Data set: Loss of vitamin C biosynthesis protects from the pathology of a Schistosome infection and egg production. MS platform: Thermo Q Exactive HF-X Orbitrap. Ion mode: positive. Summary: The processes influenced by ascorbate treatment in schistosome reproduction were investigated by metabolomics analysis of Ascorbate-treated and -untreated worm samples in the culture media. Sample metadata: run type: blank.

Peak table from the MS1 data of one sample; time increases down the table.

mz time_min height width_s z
98.071 12.57 6.1e4 26 -
509.020 12.57 5.0e4 8 -
163.115 12.57 4.1e4 14 -
106.065 12.57 3.7e4 13 -
77.873 12.57 3.6e4 20 -
116.070 12.59 7.8e5 30 -
130.097 12.59 6.6e5 21 -
91.054 12.59 5.5e5 406 1
176.116 12.59 5.0e5 24 -
370.294 12.59 1.5e5 14 -
198.123 12.59 1.2e5 50 -
144.065 12.59 1.2e5 30 -
98.060 12.59 8.3e4 20 -
109.101 12.59 7.9e4 39 -
74.061 12.59 7.7e4 24 -
245.071 12.59 6.7e4 15 -
96.922 12.59 6.3e4 36 -
179.063 12.59 5.9e4 12 -
95.078 12.59 5.5e4 37 -
175.731 12.59 5.4e4 10 -
158.092 12.61 6.0e5 18 -
386.205 12.61 4.7e5 18 1
152.047 12.61 2.6e5 114 -
169.133 12.61 2.5e5 46 -
97.039 12.61 2.0e5 113 -
131.117 12.61 1.9e5 9 -
212.089 12.61 1.9e5 31 -
214.099 12.61 1.1e5 24 -
562.341 12.61 9.8e4 7 -
117.102 12.61 9.5e4 15 -
584.354 12.61 8.0e4 12 -
118.065 12.61 8.0e4 33 -
209.012 12.61 6.7e4 22 -
77.817 12.61 5.5e4 38 -
194.997 12.61 4.7e4 23 -
174.510 12.61 4.7e4 10 -
432.278 12.61 4.5e4 32 -
126.091 12.61 4.2e4 12 -
628.380 12.61 3.5e4 13 -
225.383 12.63 1.7e5 28 -
219.082 12.63 1.5e5 17 -
279.092 12.63 1.1e5 23 -
355.085 12.63 8.3e4 18 -
76.076 12.63 6.4e4 9 -
773.272 12.63 4.7e4 16 -
175.132 12.65 2.1e5 20 -
284.221 12.65 1.0e5 14 -
299.061 12.65 6.9e4 29 -
235.056 12.65 6.3e4 28 -
391.051 12.65 5.2e4 6 -
625.234 12.65 4.1e4 29 -
175.122 12.67 4.5e5 21 -
458.346 12.67 1.8e5 111 -
346.981 12.67 1.0e5 17 -
433.329 12.67 4.7e4 16 -
77.862 12.67 4.4e4 21 -
182.031 12.67 3.9e4 9 -
313.142 12.68 2.9e5 350 -
404.175 12.68 6.6e4 27 -
139.122 12.68 5.4e4 5 -
120.090 12.68 4.9e4 14 -
454.813 12.68 4.7e4 21 -
419.314 12.70 1.8e5 44 -
182.190 12.70 7.7e4 15 -
175.091 12.70 7.3e4 16 -
300.472 12.70 6.3e4 24 -
108.044 12.70 6.2e4 68 -
215.093 12.70 5.9e4 22 -
70.065 12.72 1.8e5 25 -
430.087 12.72 1.5e5 47 -
199.038 12.72 9.8e4 6 -
151.096 12.72 7.9e4 25 -
190.049 12.72 6.9e4 42 -
190.107 12.72 5.4e4 46 -
149.059 12.72 5.0e4 25 -
606.869 12.72 4.8e4 17 -
385.152 12.74 2.1e5 31 1
383.216 12.74 1.8e5 28 -
193.001 12.74 1.4e5 61 -
590.424 12.74 1.1e5 12 1
162.076 12.74 1.1e5 20 -
465.143 12.74 1.0e5 18 -
212.038 12.74 1.0e5 22 -
121.065 12.74 8.6e4 31 -
150.026 12.74 6.8e4 14 -
89.107 12.74 6.5e4 24 -
70.066 12.74 6.3e4 9 -
166.097 12.74 6.2e4 16 -
547.401 12.74 5.7e4 97 -
94.045 12.74 4.5e4 7 -
145.097 12.74 4.3e4 8 -
249.122 12.74 4.3e4 10 -
105.070 12.74 4.0e4 12 -
294.205 12.74 3.7e4 10 -
246.206 12.76 1.7e5 42 -
189.073 12.76 1.2e5 18 -
202.107 12.76 9.2e4 43 -
141.065 12.76 8.6e4 23 -
139.050 12.76 8.4e4 53 -
388.126 12.76 7.6e4 55 -
244.190 12.76 7.5e4 10 -
204.994 12.76 7.0e4 18 -
213.094 12.76 6.1e4 69 -
300.201 12.76 6.0e4 17 -
152.070 12.76 5.3e4 22 -
540.830 12.76 5.1e4 25 -
139.988 12.76 5.0e4 18 -
124.087 12.78 3.2e5 10 -
240.011 12.78 1.3e5 10 -
72.081 12.78 5.4e4 30 -
161.049 12.78 3.9e4 7 -
173.092 12.78 3.5e4 36 -
518.317 12.80 6.4e4 13 -
448.116 12.80 6.2e4 39 -
153.091 12.80 5.1e4 8 -
584.857 12.80 4.2e4 13 -
168.068 12.82 7.0e4 27 -
94.065 12.82 6.6e4 46 -
75.055 12.82 4.8e4 12 -
181.097 12.82 4.8e4 38 -
115.094 12.82 4.3e4 28 -
459.349 12.84 6.9e4 14 -
212.105 12.84 4.5e4 33 -
223.001 12.84 4.3e4 6 -
212.101 12.86 1.6e5 14 -
118.089 12.86 1.2e5 6 -
221.016 12.86 1.2e5 80 -
164.091 12.86 8.2e4 6 -
92.070 12.86 8.1e4 10 -
370.981 12.86 8.0e4 20 -
262.977 12.86 5.9e4 17 -
113.084 12.86 5.5e4 10 -
188.092 12.86 4.2e4 10 -
85.076 12.86 4.2e4 10 -
94.045 12.86 4.1e4 7 -
88.060 12.86 3.9e4 31 -
316.950 12.86 3.5e4 12 -
100.075 12.88 1.2e5 44 -
365.206 12.88 7.9e4 32 -
98.071 12.88 6.4e4 14 -
338.883 12.88 5.4e4 66 -
167.048 12.90 8.0e4 10 -
155.154 12.90 7.8e4 7 -
160.075 12.90 6.2e4 15 -
119.126 12.90 5.2e4 46 -
418.891 12.90 4.3e4 6 -
375.902 12.90 3.7e4 18 -
624.234 12.92 9.4e4 15 -
193.133 12.92 7.7e4 39 -
178.986 12.92 7.1e4 13 -
540.329 12.92 7.0e4 28 -
143.081 12.92 5.9e4 62 -
304.899 12.92 4.9e4 17 -
297.959 12.92 4.7e4 27 -
376.899 12.92 4.0e4 9 -
560.325 12.92 3.9e4 9 -
88.091 12.92 3.6e4 21 -
112.075 12.93 8.1e4 18 -
235.080 12.93 4.6e4 21 -
126.066 12.95 4.6e4 21 -
124.087 12.97 2.3e5 6 -
95.043 12.97 6.6e4 46 -
167.081 12.97 6.6e4 14 -
140.107 12.97 6.2e4 37 -
239.138 12.97 6.0e4 53 -
434.866 12.97 5.9e4 10 -
212.089 12.99 1.1e5 18 -
112.065 12.99 4.3e4 58 -
178.035 12.99 4.2e4 21 -
179.063 12.99 4.2e4 9 -
453.879 12.99 3.8e4 29 -
157.097 12.99 3.7e4 6 -
210.997 13.01 7.9e4 13 -
165.065 13.01 3.8e4 28 -
313.113 13.01 3.7e4 10 -
101.059 13.01 3.6e4 12 -
194.997 13.01 3.6e4 10 -
295.102 13.03 1.5e5 21 -
391.910 13.03 1.0e5 6 -
184.919 13.03 4.7e4 13 -
335.124 13.03 3.8e4 8 -
225.384 13.05 8.9e4 20 -
130.050 13.05 5.5e4 13 -
634.450 13.07 5.3e4 29 -
376.936 13.07 5.0e4 10 -
105.070 13.07 4.9e4 32 -
83.048 13.07 4.3e4 7 -
142.086 13.09 5.8e4 8 -
128.107 13.09 4.8e4 17 -
98.071 13.09 4.2e4 25 -
376.899 13.09 4.2e4 6 -
136.061 13.11 2.6e5 83 -
373.097 13.11 1.1e5 9 -
496.302 13.11 5.3e4 23 -
190.071 13.11 4.4e4 29 -
552.833 13.11 4.2e4 16 -
304.899 13.11 4.1e4 28 -
433.330 13.11 3.9e4 9 -
296.925 13.11 3.8e4 39 -
256.175 13.11 3.7e4 20 -
